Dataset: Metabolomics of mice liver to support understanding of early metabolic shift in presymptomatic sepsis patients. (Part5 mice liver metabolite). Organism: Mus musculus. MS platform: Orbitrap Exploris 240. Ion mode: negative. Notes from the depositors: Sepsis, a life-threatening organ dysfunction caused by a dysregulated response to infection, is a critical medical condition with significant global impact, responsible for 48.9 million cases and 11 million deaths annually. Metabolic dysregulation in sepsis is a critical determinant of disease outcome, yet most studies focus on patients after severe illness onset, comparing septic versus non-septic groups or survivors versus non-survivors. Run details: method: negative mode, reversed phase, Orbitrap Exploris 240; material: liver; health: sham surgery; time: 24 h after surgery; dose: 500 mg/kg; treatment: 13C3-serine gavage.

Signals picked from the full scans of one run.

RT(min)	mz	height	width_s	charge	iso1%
5.01	320.092	6.8e5	3	1	15
5.01	346.047	4.8e5	3	-	-
5.01	336.018	4.2e5	3	-	-
5.03	429.126	1.5e6	3	1	27
5.03	68.996	9.7e5	11	-	-
5.03	543.120	4.1e5	3	-	-
5.04	259.130	5.3e6	3	1	12
5.05	267.073	2.6e7	3	1	11
5.05	381.066	5.9e6	3	1	13
5.05	112.986	5.7e6	4	1	2
5.05	535.155	2.3e6	3	1	26
5.05	330.069	1.6e6	3	1	10
5.05	325.108	1.5e6	3	1	14
5.05	303.050	1.2e6	3	1	11
5.05	320.173	5.7e5	3	1	15
5.05	202.079	5.4e5	3	1	14
5.05	413.004	4.2e5	3	1	18
5.06	360.071	2.0e6	3	1	13
5.06	391.938	4.6e5	5	1	22
5.06	411.996	4.1e5	4	-	-
5.09	625.161	1.7e6	3	1	37
5.12	187.109	8.1e5	3	-	-
5.13	201.124	2.3e6	3	1	10
5.13	336.018	5.2e5	3	-	-
5.13	346.046	5.1e5	3	1	14
5.13	325.990	4.0e5	3	1	14
5.17	125.873	5.8e5	7	1	3
5.17	217.866	4.2e5	13	-	-
5.19	182.046	2.2e6	3	1	9
5.19	251.104	3.8e5	3	1	12
5.22	225.897	1.0e6	14	1	3
5.22	135.902	8.2e5	10	1	3
5.22	215.869	6.6e5	13	-	-
5.24	187.109	3.1e6	3	1	9
5.24	332.031	6.5e5	3	1	11
5.24	322.003	5.7e5	3	-	-
5.24	311.974	3.8e5	3	-	-
5.25	821.907	7.3e5	3	2	94
5.26	135.902	8.9e5	5	-	-
5.30	251.104	1.6e6	3	1	14
5.30	865.424	5.4e5	3	2	84
5.31	360.062	5.3e5	3	1	14
5.31	233.096	5.1e5	3	1	11
5.31	350.034	4.5e5	3	-	-
5.32	215.140	3.1e6	3	1	10
5.34	283.068	8.7e6	3	1	11
5.34	397.061	1.1e6	3	1	12
5.34	295.094	3.6e5	3	-	-
5.37	292.130	4.2e5	3	-	-
5.40	373.221	5.9e5	3	1	18
5.41	127.870	3.7e5	9	-	-
5.43	265.119	9.8e5	3	1	14
5.43	144.067	7.5e5	3	1	7
5.44	125.873	6.5e5	9	-	-
5.44	217.866	4.6e5	9	1	3
5.46	135.902	9.4e5	5	1	2
5.46	316.188	9.0e5	3	1	15
5.46	215.869	7.2e5	9	-	-
5.47	279.099	5.1e5	3	1	13
5.50	265.083	7.4e5	3	1	12
5.51	307.016	3.7e5	4	-	-
5.51	217.119	3.7e5	3	-	-
5.52	444.168	4.3e6	3	1	28
5.52	490.174	2.4e6	3	1	22
5.52	317.044	1.7e6	4	-	-
5.52	172.122	1.6e6	3	1	8
5.52	318.052	1.1e6	3	1	11
5.52	617.298	1.1e6	3	-	-
5.52	355.076	1.1e6	3	1	13
5.52	308.024	9.8e5	3	1	10
5.52	241.083	9.6e5	3	1	12
5.52	277.060	7.8e5	3	-	-
5.52	287.089	6.3e5	3	1	22
5.52	443.162	5.3e5	3	-	-
5.52	297.995	5.1e5	3	1	12
5.52	558.161	5.1e5	3	1	23
5.52	434.140	4.8e5	3	-	-
5.52	273.055	4.1e5	3	-	-
5.52	400.179	3.8e5	3	-	-
5.52	475.983	3.8e5	3	1	34
5.56	436.118	1.1e6	3	1	25
5.56	482.124	5.7e5	3	1	21
5.57	428.068	4.9e6	3	1	31
5.57	474.074	2.2e6	3	1	24
5.57	164.072	1.8e6	3	1	10
5.57	231.932	1.5e6	9	-	-
5.57	593.147	1.5e6	3	1	37
5.57	68.996	1.4e6	42	1	1
5.57	187.942	1.1e6	9	-	-
5.57	381.155	1.1e6	3	-	-
5.57	310.002	1.1e6	3	1	12
5.57	299.973	9.0e5	3	1	12
5.57	547.142	7.6e5	2	-	-
5.57	384.078	6.7e5	3	-	-
5.57	459.171	6.3e5	3	1	19
5.57	265.004	5.3e5	3	-	-
5.57	289.945	5.2e5	3	1	12
5.57	418.039	5.0e5	3	-	-
5.57	445.120	4.9e5	3	-	-
5.57	345.178	4.6e5	3	-	-
